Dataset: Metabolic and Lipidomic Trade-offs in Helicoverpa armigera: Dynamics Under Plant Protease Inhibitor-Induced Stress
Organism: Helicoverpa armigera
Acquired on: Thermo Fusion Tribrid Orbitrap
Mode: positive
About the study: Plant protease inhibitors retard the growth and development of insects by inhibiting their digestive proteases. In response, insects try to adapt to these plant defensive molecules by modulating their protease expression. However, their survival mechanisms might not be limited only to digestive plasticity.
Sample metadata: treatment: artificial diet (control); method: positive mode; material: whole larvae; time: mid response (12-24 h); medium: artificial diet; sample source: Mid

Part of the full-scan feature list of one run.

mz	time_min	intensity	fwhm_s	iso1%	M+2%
379.333	5.89	4.7e4	15	-	-
275.235	5.89	4.3e4	16	-	-
829.537	5.89	4.0e4	42	-	-
645.464	5.89	4.0e4	25	-	-
719.515	5.89	3.9e4	16	-	-
606.469	5.89	3.5e4	38	-	-
231.209	5.89	3.4e4	25	-	-
379.279	5.92	8.2e5	13	21	-
545.428	5.92	7.6e5	11	33	6
483.380	5.92	3.9e5	13	31	-
273.219	5.92	3.5e5	15	21	-
447.266	5.92	2.1e5	15	22	-
325.287	5.92	1.6e5	15	30	16
337.287	5.92	1.4e5	15	28	39
257.225	5.92	1.3e5	16	22	-
591.360	5.92	1.3e5	15	33	-
395.365	5.92	1.3e5	15	34	-
271.240	5.92	1.2e5	15	-	-
465.370	5.92	1.2e5	13	41	-
355.297	5.92	1.1e5	15	26	-
393.349	5.92	1.0e5	13	-	-
341.282	5.92	9.8e4	13	-	-
283.240	5.92	9.6e4	13	21	-
365.318	5.92	8.7e4	13	-	-
411.359	5.92	8.6e4	15	37	-
269.225	5.92	8.6e4	15	-	-
559.443	5.92	8.4e4	11	-	-
1023.756	5.92	8.4e4	9	71	-
613.440	5.92	8.0e4	27	46	-
297.256	5.92	7.4e4	13	-	-
323.271	5.92	7.3e4	15	-	-
281.224	5.92	6.8e4	15	-	-
341.318	5.92	6.7e4	11	-	-
349.287	5.92	6.5e4	13	-	-
367.297	5.92	6.4e4	15	-	-
367.355	5.92	6.4e4	15	-	-
455.166	5.92	6.1e4	18	-	-
313.250	5.92	6.0e4	13	-	-
327.302	5.92	5.8e4	15	-	-
295.240	5.92	5.7e4	15	-	-
309.256	5.92	5.6e4	13	-	-
327.266	5.92	5.6e4	13	-	-
743.515	5.92	5.6e4	11	-	-
299.235	5.92	5.4e4	15	-	-
834.521	5.92	5.1e4	31	60	-
301.250	5.92	5.1e4	13	-	-
287.235	5.92	5.0e4	13	-	-
311.271	5.92	4.9e4	11	-	-
229.194	5.92	4.7e4	11	-	-
787.600	5.92	4.6e4	45	-	-
267.209	5.92	4.6e4	11	-	-
243.209	5.92	4.5e4	13	-	-
259.204	5.92	4.4e4	13	-	-
343.297	5.92	4.2e4	11	-	-
353.318	5.92	4.1e4	13	-	-
656.495	5.92	4.1e4	7	-	-
272.244	5.92	3.9e4	9	-	-
659.128	5.92	3.9e4	27	-	-
285.256	5.92	3.5e4	9	-	-
259.240	5.92	3.4e4	11	-	-
733.132	5.92	3.4e4	25	-	-
313.287	5.92	3.3e4	7	-	-
466.326	5.95	3.8e5	15	28	-
417.306	5.95	3.8e5	16	28	8
395.324	5.95	3.6e5	16	28	-
628.496	5.95	1.5e5	134	-	-
311.183	5.95	9.6e4	47	23	-
255.209	5.95	9.0e4	15	-	-
721.532	5.95	8.8e4	20	-	-
488.308	5.95	7.9e4	13	-	-
395.253	5.95	7.9e4	13	-	-
589.443	5.95	6.9e4	38	43	-
423.346	5.95	6.5e4	15	-	-
673.525	5.95	6.0e4	96	-	-
560.439	5.95	5.2e4	9	-	-
333.165	5.95	5.1e4	38	-	-
651.417	5.95	5.1e4	27	-	-
623.449	5.95	4.7e4	11	-	-
298.272	5.95	4.5e4	25	-	-
339.302	5.95	4.0e4	11	-	-
544.334	5.95	3.9e4	24	-	-
385.365	5.95	3.7e4	13	-	-
433.280	5.95	3.6e4	16	-	-
638.495	5.95	3.5e4	42	-	-
373.230	5.95	3.5e4	22	-	-
285.219	5.95	3.3e4	15	-	-
546.448	5.98	8.0e5	22	41	7
624.480	5.98	7.2e5	31	36	-
629.435	5.98	2.6e5	31	-	-
591.459	5.98	9.4e4	40	39	-
573.448	5.98	5.8e4	40	-	-
848.560	5.98	4.7e4	45	-	-
804.549	5.98	4.6e4	31	-	-
601.436	5.98	4.2e4	13	-	-
441.316	5.98	3.8e4	9	-	-
510.290	5.98	3.8e4	11	-	-
877.800	5.98	3.7e4	38	-	-
534.412	5.98	3.4e4	9	-	-
626.497	6.01	1.3e5	22	40	-
685.511	6.01	7.9e4	13	47	-
